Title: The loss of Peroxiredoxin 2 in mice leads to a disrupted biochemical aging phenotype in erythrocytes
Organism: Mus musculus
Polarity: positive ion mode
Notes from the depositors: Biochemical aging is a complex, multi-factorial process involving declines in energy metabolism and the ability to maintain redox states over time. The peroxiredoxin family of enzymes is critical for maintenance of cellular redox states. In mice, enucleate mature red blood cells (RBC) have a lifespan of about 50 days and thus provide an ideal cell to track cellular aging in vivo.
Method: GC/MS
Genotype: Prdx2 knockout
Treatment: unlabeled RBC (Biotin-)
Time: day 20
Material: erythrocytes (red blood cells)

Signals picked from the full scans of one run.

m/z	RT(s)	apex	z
100.0	314	7.8e4	-
242.2	314	7.6e4	-
192.2	314	1.8e5	-
58.1	314	1.0e5	-
117.2	315	1.3e5	-
206.1	316	8.9e4	-
170.1	317	6.4e4	-
179.2	317	9.2e4	-
131.1	317	7.5e4	-
151.1	317	6.3e4	-
84.1	318	2.1e5	-
196.2	318	1.1e5	-
70.0	318	1.1e5	-
100.1	319	9.5e4	-
209.2	319	1.1e5	-
265.1	319	9.4e4	1
133.1	319	1.8e5	-
188.0	319	1.5e5	-
51.1	319	1.5e5	-
216.2	319	1.3e5	-
89.3	319	1.3e5	-
145.7	319	9.8e4	-
63.0	319	8.4e4	-
66.0	319	7.4e4	-
132.3	319	7.1e4	-
115.1	319	6.4e4	-
105.1	320	2.4e5	-
78.1	320	2.4e5	-
57.1	320	1.4e5	-
120.2	320	1.2e5	1
79.1	320	9.2e4	-
103.1	320	8.2e4	-
59.1	320	8.1e4	-
55.1	320	7.2e4	-
52.1	320	7.0e4	-
64.3	320	6.7e4	-
102.2	320	6.5e4	-
90.0	320	1.5e5	-
71.2	320	7.5e4	-
86.1	320	6.7e4	-
76.1	320	1.2e5	-
267.2	322	6.5e4	-
206.2	322	9.6e4	-
280.7	322	8.2e4	-
130.2	322	7.1e4	-
146.3	323	1.9e5	-
188.2	323	1.9e5	1
144.2	323	1.5e5	-
202.0	323	7.9e4	-
143.0	323	9.2e4	-
211.2	324	1.1e5	1
163.1	324	7.4e4	-
169.8	325	7.3e4	-
219.8	325	1.0e5	-
158.2	325	9.8e4	-
203.6	325	7.2e4	-
206.4	326	2.5e5	-
204.9	326	2.1e5	-
133.1	326	2.1e5	1
159.1	326	1.8e5	1
100.2	326	1.8e5	-
130.1	326	1.8e5	-
224.2	326	1.6e5	-
168.2	326	1.6e5	-
116.1	326	1.5e5	-
131.1	326	1.5e5	-
148.1	326	1.4e5	-
145.9	326	1.1e5	-
193.1	326	1.1e5	-
340.1	326	8.6e4	-
190.5	326	7.4e4	-
205.1	326	2.0e5	-
252.1	326	2.0e5	1
232.1	326	1.9e5	-
59.1	326	1.4e5	-
189.1	326	1.2e5	-
102.2	326	1.0e5	-
155.1	326	8.7e4	-
117.2	326	8.5e4	-
295.3	326	8.1e4	-
57.1	326	6.5e4	-
87.1	326	6.4e4	-
191.1	326	1.9e5	-
150.2	326	9.2e4	-
125.8	327	2.1e5	-
99.1	327	1.8e5	-
84.1	327	1.5e5	-
70.2	328	2.6e5	-
71.1	328	2.5e5	-
56.1	328	2.1e5	-
55.2	328	7.3e4	-
146.1	328	9.1e4	-
59.1	328	8.2e4	-
86.2	328	2.0e5	-
67.2	328	7.2e4	-
57.2	329	7.2e4	-
211.0	329	9.1e4	-
282.2	330	8.9e4	-
281.1	330	1.6e5	-
206.3	330	8.4e4	-
206.7	331	1.8e5	-
131.2	332	9.5e4	-
176.0	332	1.8e5	-
193.0	332	9.7e4	-
56.1	332	9.6e4	-
102.0	332	1.6e5	-
84.1	332	9.1e4	-
65.7	332	7.3e4	-
391.7	333	6.6e4	-
86.2	333	6.3e4	-
392.2	333	1.9e5	1
120.1	333	1.0e5	-
146.2	333	1.2e5	-
211.2	333	6.5e4	1
168.0	334	1.7e5	-
192.2	334	1.6e5	-
168.6	334	1.5e5	-
206.0	334	1.2e5	-
216.2	334	1.2e5	-
210.1	334	9.2e4	-
190.0	334	6.2e4	-
191.1	334	2.9e5	-
220.1	334	2.7e5	-
188.2	334	2.6e5	-
133.1	334	2.0e5	-
189.1	334	1.9e5	-
59.1	334	1.9e5	-
252.1	334	1.5e5	-
99.8	334	1.4e5	-
193.2	334	1.1e5	-
218.7	334	1.0e5	-
132.2	334	9.8e4	-
218.1	334	9.2e4	-
71.1	334	9.0e4	-
247.1	334	8.8e4	-
70.1	334	8.2e4	-
174.1	334	6.9e4	-
177.1	334	6.8e4	-
145.0	334	6.3e4	-
103.0	334	6.3e4	-
66.1	335	8.9e4	-
68.6	335	8.1e4	-
148.4	337	7.2e4	-
188.5	337	6.4e4	-
56.1	338	8.2e4	-
206.3	338	7.4e4	-
266.3	338	8.6e4	-
146.3	338	3.0e5	-
59.1	338	1.2e5	-
221.1	338	1.1e5	-
177.2	338	1.1e5	-
66.1	338	8.3e4	-
134.4	338	6.9e4	-
175.2	338	6.4e4	-
205.3	338	6.4e4	-
174.1	339	2.8e5	-
100.0	339	1.8e5	-
282.2	339	1.4e5	-
193.2	339	1.3e5	-
68.8	339	1.2e5	-
131.1	339	1.1e5	-
152.1	339	9.1e4	-
150.1	339	8.6e4	-
104.0	339	8.2e4	-
71.2	339	7.9e4	-
176.1	339	6.4e4	-
173.7	339	1.8e5	-
145.3	339	8.9e4	-
209.2	339	7.3e4	1
132.9	340	7.1e4	-
96.2	341	7.3e4	-
146.3	341	7.3e4	-
240.2	341	7.8e4	-
209.1	341	9.0e4	-
171.2	341	6.8e4	-
56.1	342	1.7e5	-
191.2	342	1.1e5	-
392.1	342	9.9e4	-
70.0	342	6.5e4	-
206.0	342	8.2e4	-
120.1	342	7.8e4	-
100.0	342	2.8e5	-
66.1	342	7.6e4	-
101.1	342	7.0e4	-
96.1	343	9.1e4	-
86.2	343	1.2e5	-
188.3	344	8.4e4	-
144.2	344	2.7e5	-
145.3	344	7.7e4	-
72.2	345	2.4e5	-
130.1	345	1.7e5	-
202.2	345	1.5e5	-
59.1	345	8.8e4	-
174.2	345	7.0e4	-
100.1	345	6.4e4	-
221.2	345	1.1e5	-
130.9	345	1.0e5	-
146.2	346	1.2e5	-
280.9	348	8.2e4	-
225.1	348	6.7e4	-
133.1	348	1.8e5	-
70.1	348	7.6e4	-
146.5	348	1.6e5	-
210.2	349	6.4e4	-
253.2	349	1.8e5	-
176.2	349	9.5e4	-
72.3	350	2.8e5	-
74.1	350	1.6e5	-
56.2	350	6.5e4	-
191.2	351	1.4e5	-
100.2	351	6.5e4	-
206.2	352	7.5e4	-
149.1	352	7.4e4	-
131.1	352	7.6e4	-
188.2	354	1.2e5	-
96.1	355	6.8e4	-
206.0	356	6.6e4	-
205.2	356	6.5e4	-
98.2	358	6.7e4	-
210.1	358	7.6e4	-
173.2	358	1.4e5	1
170.2	358	1.1e5	-
191.9	358	8.1e4	-
87.1	358	7.5e4	-
74.1	359	2.6e5	-
66.1	359	1.5e5	-
145.4	359	1.2e5	-
59.1	359	1.0e5	-
57.1	359	8.4e4	-
58.2	359	6.5e4	-
72.1	359	2.7e5	-
149.1	359	1.7e5	1
188.4	359	1.6e5	-
130.2	359	1.2e5	-
99.1	359	1.2e5	-
131.1	359	1.0e5	-
78.2	359	7.2e4	-
99.6	359	6.9e4	-
132.0	359	6.3e4	-
100.0	359	8.5e4	-
206.1	359	8.2e4	-
146.0	359	2.1e5	-
133.1	359	1.2e5	-
71.6	360	8.2e4	-
96.2	360	6.9e4	-
206.6	360	2.0e5	-
163.1	362	8.9e4	-
192.2	362	2.6e5	-
191.1	362	1.6e5	-
193.3	362	1.1e5	-
123.1	362	7.4e4	-
177.2	362	6.2e4	-
193.1	362	7.9e4	-
188.0	362	7.5e4	-
104.9	363	1.8e5	-
178.8	363	1.4e5	-
135.2	363	1.4e5	-
179.4	363	1.1e5	-
105.3	363	1.3e5	-
84.1	363	7.6e4	-
51.0	363	7.1e4	-
208.1	363	1.3e5	-
146.0	363	8.0e4	-
86.1	363	6.4e4	-
209.1	364	8.1e4	-
327.1	364	7.3e4	-
237.2	365	6.7e4	-
191.1	366	1.6e5	-
67.2	366	6.6e4	-
189.2	366	9.1e4	-
145.8	366	6.4e4	-
267.3	367	6.9e4	-
267.1	367	6.7e4	-
114.9	367	6.3e4	-
206.6	368	1.5e5	-
216.1	368	1.3e5	1
99.5	368	1.9e5	-
169.9	368	1.1e5	-
71.2	368	9.6e4	-
170.2	369	2.9e5	-
171.2	369	7.2e4	-
128.0	369	2.1e5	-
143.2	369	1.1e5	-
71.6	369	9.3e4	-
132.1	370	1.8e5	-
55.1	370	1.6e5	-
145.2	370	1.6e5	-
56.9	370	9.1e4	-
67.1	370	8.5e4	-
157.1	370	6.4e4	-
116.5	370	1.9e5	-
129.2	370	1.4e5	-
130.2	370	7.1e4	-
174.2	370	8.9e4	-
201.6	370	6.7e4	-
291.5	371	1.5e5	-
279.5	371	9.5e4	-
220.2	371	9.3e4	-
101.4	371	7.7e4	-
126.9	371	7.5e4	-
287.8	371	6.5e4	-
167.1	372	2.7e5	1
150.4	372	2.7e5	-
118.0	372	2.4e5	-
255.1	372	2.4e5	1
222.1	372	2.4e5	-
145.3	372	2.4e5	-
197.0	372	2.2e5	1
310.9	372	2.2e5	-
106.0	372	2.0e5	-
290.3	372	1.8e5	-
166.1	372	1.8e5	-
114.1	372	1.8e5	-
304.6	372	1.3e5	-
176.2	372	1.3e5	-
143.2	372	1.2e5	-
308.9	372	1.2e5	-
203.0	372	1.0e5	-
67.1	372	9.9e4	-
112.4	372	8.3e4	-
185.5	372	7.4e4	-
308.0	372	7.3e4	-
174.6	372	7.2e4	-
238.2	372	6.4e4	-
104.0	372	2.9e5	-
89.9	372	2.9e5	-
55.1	372	2.9e5	-
267.2	372	2.8e5	-
122.9	372	2.7e5	-
178.1	372	2.7e5	-
87.1	372	2.5e5	-
224.0	372	2.5e5	-
311.4	372	2.5e5	-
89.1	372	2.4e5	-
107.0	372	2.1e5	-
268.2	372	1.9e5	-
310.4	372	1.8e5	-
161.2	372	1.8e5	-
309.7	372	1.7e5	-
85.1	372	1.7e5	-
289.1	372	1.6e5	-
63.1	372	1.6e5	-
66.1	372	1.4e5	-
280.1	372	1.4e5	-
101.0	372	1.4e5	-
122.0	372	1.3e5	-
88.2	372	1.3e5	-
164.0	372	1.2e5	-
176.0	372	1.0e5	-
113.1	372	1.0e5	-
151.9	372	9.9e4	-
175.2	372	9.8e4	-
252.1	372	9.7e4	-
96.2	372	7.8e4	-
108.9	372	7.6e4	-
183.9	372	7.5e4	-
218.9	372	7.2e4	-
217.1	372	6.9e4	-
186.2	372	6.9e4	-
99.2	372	6.7e4	-
52.1	372	6.6e4	-
143.6	372	6.6e4	-
142.6	372	6.5e4	-
53.1	372	6.4e4	-
204.2	372	2.8e5	-
102.1	372	1.8e5	-
79.1	372	1.7e5	1
51.1	372	1.5e5	-
130.1	372	1.3e5	-
187.2	372	1.2e5	-
84.2	372	6.9e4	-
158.0	372	2.5e5	-
159.2	372	7.0e4	-
158.2	373	2.6e5	-
129.1	373	7.1e4	-
69.0	373	2.7e5	-
160.1	373	2.7e5	-
86.2	373	8.4e4	-
98.1	373	6.4e4	-
128.1	374	2.2e5	-
56.1	374	1.8e5	-
144.2	374	1.4e5	-
99.0	374	9.6e4	-
170.2	374	2.5e5	1
197.4	375	6.5e4	1
188.3	375	6.5e4	-
148.4	375	8.9e4	-
131.2	376	6.7e4	-
69.6	376	6.4e4	-
146.0	377	7.8e4	-
299.4	378	9.8e4	-
120.0	379	8.4e4	-
299.1	379	1.5e5	-
191.1	379	1.6e5	-
131.0	379	8.8e4	-
133.1	380	2.2e5	-
188.2	380	2.1e5	-
149.1	380	1.4e5	-
190.2	380	1.3e5	-
117.0	380	9.9e4	-
